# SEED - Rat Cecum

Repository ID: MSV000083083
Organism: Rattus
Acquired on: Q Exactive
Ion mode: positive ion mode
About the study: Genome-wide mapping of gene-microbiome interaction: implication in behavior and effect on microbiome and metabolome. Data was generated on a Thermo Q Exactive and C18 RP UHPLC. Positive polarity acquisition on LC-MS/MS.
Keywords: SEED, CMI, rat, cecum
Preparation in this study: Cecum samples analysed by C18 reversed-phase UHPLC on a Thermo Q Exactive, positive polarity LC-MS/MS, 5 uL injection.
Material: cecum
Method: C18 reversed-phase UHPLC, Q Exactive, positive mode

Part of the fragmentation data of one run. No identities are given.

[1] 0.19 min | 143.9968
84.9598 : 999, 122.0192 : 759, 120.0236 : 346, 102.9702 : 209, 97.0078 : 116, 120.9809 : 86, 121.9661 : 82

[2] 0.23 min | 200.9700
190.9886 : 999, 84.9598 : 249, 134.9988 : 243, 200.9728 : 242, 162.9938 : 242, 191.9895 : 130, 172.9780 : 115, 153.0094 : 113, 84.0808 : 80, 102.9703 : 50, 129.1019 : 33, 70.0655 : 33

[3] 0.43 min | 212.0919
212.0897 : 999, 70.0654 : 604, 112.0394 : 568, 101.0598 : 406, 84.0809 : 334, 126.0549 : 283, 166.0979 : 210, 194.0807 : 174, 110.0713 : 171, 87.0442 : 162, 55.0547 : 145, 166.0858 : 106, 86.0965 : 83, 195.1107 : 72, 108.0445 : 70, 152.0704 : 65, 116.0706 : 63, 72.0810 : 58, 83.0493 : 56, 109.0757 : 51, 96.0812 : 50, 110.0598 : 48, 148.1120 : 46, 167.0806 : 45, 167.1169 : 45, 124.0875 : 45, 156.0766 : 44, 195.0755 : 44, 152.0448 : 40, 97.0282 : 40, 153.0656 : 39, 88.0756 : 37, 51.9302 : 28

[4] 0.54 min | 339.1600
339.1633 : 999, 84.0809 : 132, 110.0716 : 108, 70.0657 : 70, 116.1369 : 58, 128.1114 : 51

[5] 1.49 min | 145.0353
122.0192 : 999, 84.9598 : 133, 121.9662 : 104, 97.0076 : 91

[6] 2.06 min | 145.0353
122.0192 : 999, 121.9662 : 123, 84.9597 : 112, 97.0076 : 87, 86.0966 : 43

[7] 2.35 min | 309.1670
309.1654 : 999, 177.0541 : 251, 209.1274 : 58, 299.0304 : 31

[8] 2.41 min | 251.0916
251.0914 : 999, 175.0392 : 116, 187.8341 : 62, 84.0810 : 60, 69.8876 : 55

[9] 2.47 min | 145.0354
122.0192 : 999, 121.9661 : 172, 97.0076 : 85, 84.9598 : 70, 128.0495 : 45, 62.9295 : 35

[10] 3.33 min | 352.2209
352.2183 : 999, 148.9938 : 85, 140.8219 : 70, 334.2321 : 67, 119.9702 : 62

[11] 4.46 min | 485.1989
485.2055 : 999, 101.0600 : 152, 80.9482 : 125, 353.2295 : 105, 281.3197 : 83, 353.4174 : 73, 260.2591 : 68, 119.9280 : 60

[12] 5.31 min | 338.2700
338.2668 : 999, 321.2574 : 173, 203.8095 : 30, 67.9716 : 24

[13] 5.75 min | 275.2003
275.2000 : 999, 121.1013 : 202, 133.1012 : 197, 107.0854 : 180, 161.1320 : 180, 95.0856 : 171, 147.1163 : 169, 135.1170 : 138, 256.2646 : 123, 81.0701 : 123, 93.0698 : 117, 109.1012 : 113, 257.1912 : 110, 239.1803 : 110, 119.0852 : 93, 253.1102 : 91, 74.8924 : 83, 70.0651 : 82

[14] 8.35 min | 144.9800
121.9660 : 999, 62.9294 : 206, 103.9555 : 124, 144.9821 : 32

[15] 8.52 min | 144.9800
121.9661 : 999, 62.9294 : 204, 103.9555 : 120, 144.9821 : 36

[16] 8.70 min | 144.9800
121.9660 : 999, 62.9294 : 204, 103.9555 : 123, 144.9820 : 35

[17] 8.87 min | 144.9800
121.9660 : 999, 62.9294 : 195, 103.9555 : 125, 144.9821 : 35

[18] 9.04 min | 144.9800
121.9660 : 999, 62.9294 : 196, 103.9555 : 127, 144.9820 : 33

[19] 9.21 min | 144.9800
121.9661 : 999, 62.9294 : 188, 103.9555 : 116, 144.9821 : 34

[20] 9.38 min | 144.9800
121.9661 : 999, 62.9294 : 187, 103.9555 : 134, 144.9819 : 33

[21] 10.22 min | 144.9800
121.9660 : 999, 62.9294 : 204, 103.9554 : 132

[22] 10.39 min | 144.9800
121.9661 : 999, 62.9294 : 175, 103.9555 : 109, 144.9823 : 38

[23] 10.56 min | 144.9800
121.9660 : 999, 62.9294 : 184, 103.9555 : 125, 144.9820 : 36

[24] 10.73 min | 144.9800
121.9661 : 999, 62.9294 : 175, 103.9555 : 116, 144.9819 : 36

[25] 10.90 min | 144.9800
121.9661 : 999, 62.9294 : 186, 103.9555 : 126, 144.9825 : 39

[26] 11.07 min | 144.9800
121.9660 : 999, 62.9294 : 194, 103.9554 : 100, 144.9818 : 39

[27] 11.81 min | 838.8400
226.9515 : 999, 158.9640 : 653, 90.9767 : 381, 362.9262 : 144, 430.9163 : 37

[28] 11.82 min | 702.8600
226.9514 : 999, 90.9766 : 639, 158.9640 : 578, 362.9267 : 117, 294.9400 : 49, 226.9286 : 32

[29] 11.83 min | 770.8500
226.9514 : 999, 158.9640 : 570, 90.9765 : 487, 294.9380 : 63, 362.9255 : 56, 328.2409 : 51, 298.6851 : 48, 59.0491 : 37

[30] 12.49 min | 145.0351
122.0192 : 999, 84.9598 : 111, 121.9662 : 101, 97.0077 : 74, 126.9557 : 40
